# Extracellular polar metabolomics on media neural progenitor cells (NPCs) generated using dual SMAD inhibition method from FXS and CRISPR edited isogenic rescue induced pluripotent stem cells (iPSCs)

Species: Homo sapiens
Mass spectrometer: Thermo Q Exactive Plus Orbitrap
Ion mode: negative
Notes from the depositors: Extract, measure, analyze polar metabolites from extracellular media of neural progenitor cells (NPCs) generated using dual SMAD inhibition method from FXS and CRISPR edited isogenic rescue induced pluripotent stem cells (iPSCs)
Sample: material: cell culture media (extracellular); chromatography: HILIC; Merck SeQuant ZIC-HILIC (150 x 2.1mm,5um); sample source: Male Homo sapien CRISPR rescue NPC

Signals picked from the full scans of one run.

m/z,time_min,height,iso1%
219.088,15.11,6.9e4,-
218.068,15.11,6.3e4,-
189.041,15.11,5.9e4,-
76.003,15.13,1.1e5,-
98.035,15.13,9.0e4,-
151.061,15.13,8.4e4,-
107.933,15.13,7.7e4,-
84.019,15.13,7.7e4,-
153.030,15.13,7.6e4,-
170.081,15.13,7.0e4,-
149.054,15.13,6.6e4,-
97.003,15.13,6.4e4,-
115.050,15.13,6.1e4,-
141.029,15.13,6.0e4,-
126.030,15.13,6.0e4,-
177.041,15.16,7.7e4,-
165.041,15.16,7.6e4,-
168.041,15.16,7.5e4,-
118.050,15.16,6.5e4,-
215.057,15.16,6.5e4,-
167.057,15.16,6.3e4,-
190.061,15.16,6.2e4,-
123.030,15.16,6.1e4,-
137.071,15.16,5.9e4,-
164.071,15.21,6.5e4,-
191.093,15.23,7.0e4,-
132.983,15.23,6.2e4,-
254.884,15.30,7.2e4,-
94.971,15.30,6.3e4,-
152.970,15.30,6.1e4,-
162.041,15.30,5.8e4,-
105.935,15.33,1.6e5,-
123.901,15.33,1.4e5,-
94.976,15.35,1.1e5,-
104.024,15.35,6.6e4,-
196.909,15.35,6.4e4,-
209.009,15.35,6.1e4,-
118.021,15.35,5.9e4,-
466.870,15.37,4.7e5,26
210.931,15.37,2.1e5,-
114.935,15.37,9.5e4,-
326.188,15.37,8.8e4,-
157.013,15.37,6.2e4,-
640.836,15.40,1.7e5,39
563.857,15.40,2.7e5,-
499.150,15.42,6.9e4,-
544.847,15.45,2.1e5,-
106.980,15.45,8.0e4,-
131.044,15.45,7.0e4,-
84.019,15.45,6.1e4,-
172.051,15.47,7.2e4,-
173.103,15.47,6.0e4,-
139.006,15.49,2.2e5,-
139.937,15.49,6.0e4,-
155.045,15.49,5.9e4,-
148.961,15.52,6.0e4,-
94.983,15.57,1.1e5,-
94.976,15.57,6.0e4,-
485.134,15.62,7.1e4,-
102.026,15.64,7.3e4,-
154.050,15.64,5.9e4,-
167.034,15.64,5.8e4,-
409.898,15.67,2.6e5,-
564.855,15.69,2.1e5,-
134.041,15.69,7.8e4,-
153.030,15.69,5.9e4,-
217.072,15.69,5.9e4,-
137.939,15.71,3.8e5,-
94.976,15.71,1.1e5,-
94.984,15.71,6.0e4,-
172.051,15.74,9.0e4,-
545.847,15.74,6.7e4,-
486.877,15.81,7.5e5,-
74.992,15.81,3.9e5,-
150.055,15.86,6.5e4,-
194.896,15.86,6.1e4,-
134.041,15.88,7.3e4,-
133.051,15.95,6.6e5,6
146.035,15.95,3.4e5,-
94.003,15.95,2.4e5,-
158.035,15.95,1.7e5,-
89.013,15.95,1.6e5,-
162.030,15.95,1.5e5,-
199.073,15.95,1.3e5,-
118.004,15.95,1.3e5,-
203.093,15.95,1.1e5,-
98.035,15.95,1.1e5,-
172.051,15.95,1.0e5,-
180.077,15.95,1.0e5,-
170.046,15.95,1.0e5,-
213.078,15.95,9.1e4,-
176.082,15.95,9.0e4,-
165.041,15.95,8.3e4,-
123.030,15.95,8.3e4,-
149.054,15.95,8.3e4,-
189.041,15.95,8.3e4,-
182.046,15.95,8.3e4,-
219.088,15.95,8.2e4,-
192.077,15.95,8.0e4,-
144.019,15.95,7.7e4,-
126.030,15.95,7.6e4,-
215.093,15.95,7.5e4,-
122.071,15.95,7.4e4,-
212.057,15.95,7.0e4,-
220.084,15.95,6.8e4,-
94.040,15.95,6.7e4,-
115.029,15.95,6.6e4,-
181.050,15.95,6.5e4,-
123.038,15.95,6.2e4,-
154.050,15.95,5.9e4,-
167.045,15.95,5.8e4,-
149.071,15.95,5.8e4,-
97.003,15.98,8.7e4,-
76.003,15.98,6.4e4,-
133.050,16.00,5.1e5,-
154.061,16.00,9.0e4,-
79.029,16.00,6.8e4,-
141.029,16.00,6.7e4,-
188.093,16.00,6.5e4,-
115.014,16.00,6.4e4,-
174.041,16.00,6.1e4,-
153.066,16.00,6.1e4,-
170.081,16.00,5.8e4,-
194.895,16.07,9.1e4,-
163.049,16.07,7.3e4,-
152.034,16.07,6.2e4,-
84.019,16.10,9.2e4,-
218.068,16.10,9.1e4,-
126.030,16.10,8.4e4,-
149.054,16.10,7.1e4,-
115.050,16.10,6.9e4,-
155.035,16.10,6.8e4,-
165.041,16.10,6.5e4,-
123.030,16.10,5.9e4,-
134.052,16.15,7.9e4,-
194.896,16.22,1.0e5,-
157.030,16.22,7.0e4,-
118.021,16.22,6.7e4,-
79.029,16.29,1.3e5,-
104.024,16.29,9.8e4,-
170.046,16.29,9.4e4,-
168.041,16.29,7.9e4,-
167.045,16.29,6.8e4,-
164.057,16.29,6.8e4,-
135.038,16.29,6.4e4,-
164.065,16.29,6.3e4,-
116.923,16.31,9.6e4,-
134.041,16.31,8.4e4,-
220.083,16.31,7.3e4,-
219.088,16.31,6.6e4,-
118.050,16.31,6.4e4,-
134.894,16.34,6.5e4,-
93.000,16.41,6.3e4,-
